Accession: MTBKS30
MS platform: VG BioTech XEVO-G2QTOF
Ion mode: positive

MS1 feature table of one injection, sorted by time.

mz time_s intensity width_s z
590.283 248 6.4e2 2 -
133.101 248 1.2e3 5 -
467.235 249 6.1e2 2 -
608.282 249 1.7e3 1 -
504.251 249 8.2e2 1 -
517.248 249 6.0e2 1 -
197.116 249 8.5e2 3 -
237.185 249 7.6e2 5 -
467.226 249 6.5e2 2 -
185.079 249 6.5e2 1 -
812.366 249 8.6e2 1 -
477.190 249 7.1e2 2 -
609.292 249 9.5e2 1 -
812.347 249 5.8e2 2 -
422.199 249 1.4e3 3 1
193.158 249 1.2e3 3 -
201.163 249 7.7e2 4 -
485.251 250 6.5e2 3 -
592.292 250 1.3e3 4 1
207.137 250 6.1e2 3 -
219.171 250 6.1e2 3 -
588.261 251 6.3e2 2 -
598.177 252 1.2e3 2 -
813.368 252 1.4e3 3 -
355.635 252 7.4e2 1 -
451.112 252 1.9e3 3 1
609.289 252 1.3e3 3 -
506.207 252 7.5e2 1 -
745.304 252 2.0e3 2 1
289.061 252 1.4e3 4 -
364.150 252 1.5e3 3 2
598.175 252 1.3e3 1 -
746.297 252 8.5e2 1 -
684.266 252 5.8e2 1 1
559.214 252 9.8e2 1 -
210.156 252 6.3e2 2 -
588.267 253 8.0e2 1 -
592.294 253 6.2e2 1 -
364.648 253 6.0e2 2 -
373.221 253 8.2e2 3 -
434.116 253 7.4e2 1 -
355.640 253 7.8e2 2 -
745.323 253 7.2e2 1 -
680.261 253 6.3e2 1 -
235.166 253 6.6e2 1 -
219.174 253 7.8e2 2 -
480.130 253 6.5e2 1 -
746.309 253 6.5e2 1 -
559.207 254 7.5e2 2 -
435.158 254 9.0e2 1 -
414.233 254 1.5e3 3 -
415.233 254 7.8e2 1 -
451.109 254 7.4e2 1 -
626.301 254 1.7e3 2 1
435.163 254 1.2e3 2 -
207.137 254 8.5e2 1 -
295.102 254 7.5e2 2 -
1004.489 254 7.0e2 1 -
442.262 254 1.6e3 1 -
253.180 254 8.6e2 2 -
590.279 255 2.1e3 3 1
442.268 255 1.6e3 2 -
201.164 255 6.8e2 4 -
127.038 255 6.1e2 3 -
406.204 255 9.1e2 2 -
463.129 255 7.2e2 3 -
599.220 255 5.9e2 2 -
622.371 255 8.8e2 0 -
501.248 255 7.5e2 4 -
597.168 255 6.6e2 1 -
145.051 255 6.6e2 2 -
540.225 255 6.1e2 3 -
219.177 255 8.6e2 2 -
784.416 255 6.6e2 2 -
406.283 255 7.8e2 3 -
586.349 255 5.8e2 1 -
345.242 256 1.7e3 1 -
783.416 256 1.3e3 3 -
424.293 256 9.6e2 2 1
665.205 256 9.1e2 2 1
175.148 256 9.6e2 4 -
135.116 256 6.7e2 2 -
519.261 256 6.1e2 4 -
506.263 256 8.7e2 1 -
299.237 256 7.5e2 2 -
309.222 256 1.4e3 2 1
314.140 256 8.5e2 1 -
467.235 256 6.0e2 1 -
459.312 256 1.4e3 2 -
312.123 256 1.1e3 2 1
1201.456 256 8.6e2 2 1
622.272 256 8.0e2 1 -
565.213 256 7.9e2 3 -
654.257 256 6.7e2 3 -
167.070 256 1.9e3 3 -
585.341 256 1.5e3 3 -
345.244 256 1.4e3 1 1
314.137 256 1.1e3 1 -
133.101 256 6.5e2 4 -
193.158 256 1.6e3 3 -
237.185 256 5.9e2 2 -
594.298 257 9.1e2 3 -
339.107 257 7.6e2 5 -
506.271 257 1.3e3 2 -
626.304 257 1.0e3 2 -
374.221 257 6.7e2 1 -
584.225 257 1.7e3 4 -
626.292 257 7.8e2 1 -
151.111 257 1.1e3 2 -
640.269 257 9.2e2 2 -
529.221 257 6.0e2 1 -
951.272 257 1.1e3 3 -
197.117 257 7.8e2 3 -
563.197 257 7.2e2 1 -
314.141 258 1.6e3 1 -
287.129 258 9.5e2 2 -
585.337 258 7.6e2 1 -
741.405 258 9.6e2 2 -
236.145 258 7.3e2 2 -
287.125 258 9.6e2 1 -
624.290 258 1.4e3 1 -
528.224 258 1.9e3 2 1
314.138 258 1.4e3 2 -
640.283 258 8.0e2 4 -
503.262 258 1.2e3 5 -
373.216 258 9.6e2 1 -
466.183 258 7.3e2 3 -
563.191 258 5.9e2 2 -
584.232 259 8.7e2 1 -
680.259 259 6.9e2 1 1
485.251 259 1.1e3 2 -
390.284 259 7.3e2 3 -
435.254 259 5.9e2 1 1
254.154 259 1.2e3 3 -
467.239 259 8.8e2 3 1
622.269 259 6.9e2 3 -
390.290 259 6.1e2 1 -
303.231 259 6.0e2 2 -
406.205 259 1.2e3 3 1
640.272 259 6.0e2 1 -
528.228 259 1.0e3 1 -
236.141 259 7.5e2 2 -
612.301 259 6.1e2 2 -
680.250 259 5.9e2 1 -
611.310 259 1.9e3 2 1
303.122 259 1.9e3 2 -
253.180 259 1.1e3 3 -
402.161 259 6.1e2 3 -
239.180 259 5.8e2 1 -
562.196 259 1.9e3 1 -
205.086 259 1.0e3 3 -
201.165 260 7.5e2 0 -
753.323 260 6.9e2 2 1
526.203 260 8.9e2 2 1
303.233 260 8.2e2 2 -
401.160 260 2.1e3 3 -
235.169 260 1.0e3 4 -
265.107 260 9.3e2 3 -
475.212 260 6.5e2 2 -
453.262 260 1.0e3 3 1
467.230 260 6.3e2 1 -
485.242 260 6.2e2 1 -
219.178 260 6.6e2 1 -
590.285 260 6.5e2 1 -
303.124 260 1.4e3 1 -
267.173 260 9.1e2 3 -
435.250 260 6.2e2 1 1
475.217 261 8.2e2 4 -
213.185 261 1.0e3 1 -
287.061 261 7.0e2 1 -
422.199 261 6.9e2 1 -
640.279 261 1.7e3 3 1
151.075 261 7.1e2 3 -
449.113 261 6.8e2 1 -
309.223 261 6.3e2 1 -
459.305 261 6.3e2 1 -
345.241 261 7.7e2 1 -
825.432 261 8.1e2 1 -
469.254 261 6.7e2 2 -
169.085 262 1.6e3 7 -
988.470 262 8.4e2 1 -
149.132 262 7.0e2 4 -
933.266 262 1.6e3 3 -
825.421 262 7.4e2 2 -
423.289 262 1.6e3 2 -
213.184 262 8.5e2 1 -
585.343 262 7.8e2 1 -
934.289 262 6.7e2 1 1
205.072 262 6.6e2 2 -
195.060 262 6.6e2 1 -
127.039 262 6.5e2 4 -
330.132 262 6.0e2 1 -
327.231 262 1.3e3 3 -
590.279 262 7.6e2 3 -
604.350 262 7.1e2 1 -
137.096 262 1.4e3 3 -
963.279 262 9.0e2 2 -
416.264 262 8.1e2 3 -
607.287 262 7.9e2 1 -
987.480 262 2.0e3 3 1
219.174 262 1.6e3 6 -
621.369 262 1.6e3 1 -
339.108 262 1.4e3 13 -
934.252 262 7.0e2 1 -
585.241 263 1.0e3 2 -
201.163 263 1.0e3 7 -
459.307 263 7.7e2 2 -
213.076 263 7.0e2 2 -
371.204 263 1.7e3 1 -
564.196 263 1.4e3 2 -
195.064 263 7.7e2 2 -
345.244 263 7.5e2 2 -
405.129 263 7.4e2 2 -
1005.486 263 7.0e2 2 -
576.269 263 1.4e3 1 -
345.132 263 1.1e3 3 -
526.211 263 8.2e2 2 1
564.203 263 1.3e3 1 -
934.272 263 8.9e2 3 -
593.198 263 8.0e2 1 1
469.261 263 7.9e2 3 1
187.059 263 5.9e2 3 -
405.279 263 1.0e3 3 1
213.186 263 8.4e2 3 -
285.188 263 5.8e2 1 -
423.284 263 1.3e3 1 -
173.131 263 7.1e2 1 -
564.194 264 8.5e2 1 -
628.294 264 1.4e3 1 -
199.059 264 6.3e2 2 -
285.184 264 7.8e2 2 -
257.191 264 1.4e3 2 -
239.179 264 1.3e3 3 -
590.274 264 6.7e2 1 -
628.304 265 1.6e3 1 -
576.271 265 1.6e3 3 -
642.294 265 1.4e3 3 -
738.351 265 7.4e2 1 -
611.296 265 6.6e2 2 -
483.237 265 1.1e3 2 -
576.283 265 9.9e2 1 -
590.281 266 8.9e2 1 -
604.260 266 1.6e3 1 -
592.288 266 1.5e3 1 -
213.184 266 8.1e2 2 -
158.961 266 7.0e2 13 -
577.273 266 6.4e2 3 -
935.271 266 1.6e3 1 -
753.319 266 7.5e2 1 -
375.235 266 6.8e2 2 -
622.267 266 1.2e3 2 -
738.349 266 1.0e3 1 1
375.241 266 6.9e2 2 -
192.145 266 8.6e2 5 -
210.156 267 1.7e3 3 -
409.162 267 1.2e3 4 -
372.209 267 7.4e2 1 -
235.169 267 7.0e2 4 -
753.335 267 6.6e2 1 -
593.294 267 9.6e2 1 -
963.268 267 6.0e2 1 -
640.277 267 1.1e3 2 -
213.183 267 8.6e2 1 -
416.262 267 1.0e3 1 -
611.307 267 8.2e2 4 -
414.189 267 1.3e3 2 1
604.257 267 1.7e3 4 1
590.283 267 7.4e2 1 -
173.132 267 6.2e2 2 -
610.304 267 1.9e3 2 -
609.290 267 8.9e2 2 -
964.282 267 7.0e2 1 1
416.267 267 6.5e2 1 -
151.075 268 7.6e2 2 -
611.297 268 6.0e2 1 -
588.266 268 7.0e2 2 -
314.141 268 6.3e2 1 -
455.276 268 6.8e2 2 -
963.282 268 1.0e3 2 -
622.255 268 6.6e2 1 -
640.281 268 1.1e3 2 -
609.279 268 1.1e3 1 -
562.191 269 1.3e3 1 -
457.295 269 6.8e2 2 -
485.255 269 6.5e2 2 -
594.300 269 1.3e3 1 -
583.217 269 7.9e2 3 -
303.232 269 1.2e3 3 1
583.227 269 9.3e2 1 -
423.283 269 7.0e2 1 -
594.289 269 6.5e2 1 -
441.298 270 6.6e2 3 -
409.166 270 6.3e2 2 -
137.096 270 1.0e3 3 -
640.291 270 5.9e2 1 -
621.275 270 1.5e3 3 -
416.267 270 6.4e2 1 -
622.269 271 1.2e3 3 -
787.207 271 7.3e2 2 -
625.276 271 7.7e2 1 -
578.290 271 6.4e2 2 -
746.277 271 9.2e2 3 -
207.066 271 6.9e2 4 -
212.171 272 9.2e2 1 -
640.280 272 6.1e2 1 -
591.282 272 1.8e3 3 -
893.492 272 8.6e2 1 1
119.084 272 9.3e2 2 -
207.063 272 7.0e2 1 -
212.174 272 1.3e3 2 -
411.176 272 6.7e2 1 -
595.312 272 8.9e2 3 -
135.116 272 1.7e3 3 -
594.291 272 1.2e3 1 -
109.100 272 6.2e2 2 -
411.183 272 7.1e2 2 -
594.304 273 2.0e3 1 -
622.274 273 6.8e2 1 -
425.306 273 6.5e2 1 -
592.204 273 1.3e3 3 -
235.168 273 7.7e2 2 -
389.125 273 6.0e2 3 -
1109.550 273 7.5e2 1 -
893.502 273 7.3e2 1 1
1109.530 273 9.5e2 3 1
628.304 273 6.0e2 1 -
739.351 273 1.7e3 2 1
610.310 273 7.9e2 1 -
439.193 273 1.4e3 1 -
994.470 273 6.4e2 2 1
755.338 273 7.2e2 1 1
738.352 273 2.1e3 3 -
1185.458 273 5.9e2 1 1
285.630 273 9.4e2 3 -
575.292 273 8.2e2 1 -
549.225 273 6.4e2 1 -
986.480 273 6.1e2 1 -
1229.530 274 6.6e2 1 -
1162.447 274 1.8e3 1 1
1144.555 274 1.0e3 1 -
1109.505 274 6.5e2 2 -
1178.543 274 1.2e3 3 2
1185.474 274 5.9e2 1 -
628.290 274 1.7e3 3 -
1224.512 274 1.2e3 1 -
1228.576 274 1.1e3 2 -
957.396 274 1.1e3 1 1
1290.507 274 1.0e3 1 -
1291.488 274 7.5e2 1 1
810.356 274 1.7e3 2 -
1145.551 274 1.0e3 1 -
625.221 274 8.7e2 2 -
936.923 274 8.4e2 1 -
1228.528 274 8.1e2 1 -
810.345 274 1.8e3 3 -
575.286 274 1.5e3 1 -
1143.547 274 1.1e3 1 -
440.194 274 1.0e3 2 -
167.068 274 9.2e2 1 -
1245.548 274 8.1e2 1 -
739.356 274 7.9e2 1 -
1251.551 274 7.7e2 1 -
1144.570 274 8.9e2 2 -
935.932 274 7.0e2 1 2
1291.511 274 6.6e2 1 1
1224.533 275 9.1e2 1 1
420.178 275 7.7e2 2 1
280.636 275 6.4e2 3 -
401.159 275 5.9e2 2 -
294.634 275 1.2e3 2 2
957.385 275 9.6e2 1 2
286.127 275 7.0e2 1 -
1142.566 275 1.2e3 1 -
576.269 275 7.1e2 1 -
957.879 275 6.7e2 2 1
285.626 275 6.6e2 1 -
583.219 275 1.5e3 3 1
167.069 275 9.6e2 1 -
925.399 275 7.0e2 1 -
1290.495 275 6.1e2 1 -
1227.526 275 5.8e2 1 -
1142.518 275 1.4e3 1 1
811.355 275 8.2e2 2 -
420.185 275 6.9e2 2 -
1238.055 275 6.8e2 1 -
1143.567 275 5.8e2 2 -
1144.538 275 1.3e3 3 1
1225.503 275 1.2e3 2 1
628.302 275 8.2e2 2 -
549.217 275 6.9e2 1 1
594.296 276 1.7e3 3 -
440.203 276 8.5e2 1 -
1236.057 276 7.0e2 1 -
1225.535 276 6.6e2 1 -
1228.521 276 1.5e3 1 -
625.798 276 1.1e3 1 -
1228.541 276 1.6e3 2 1
1229.560 276 1.5e3 1 1
339.107 276 7.6e2 3 -
1230.056 276 7.3e2 2 2
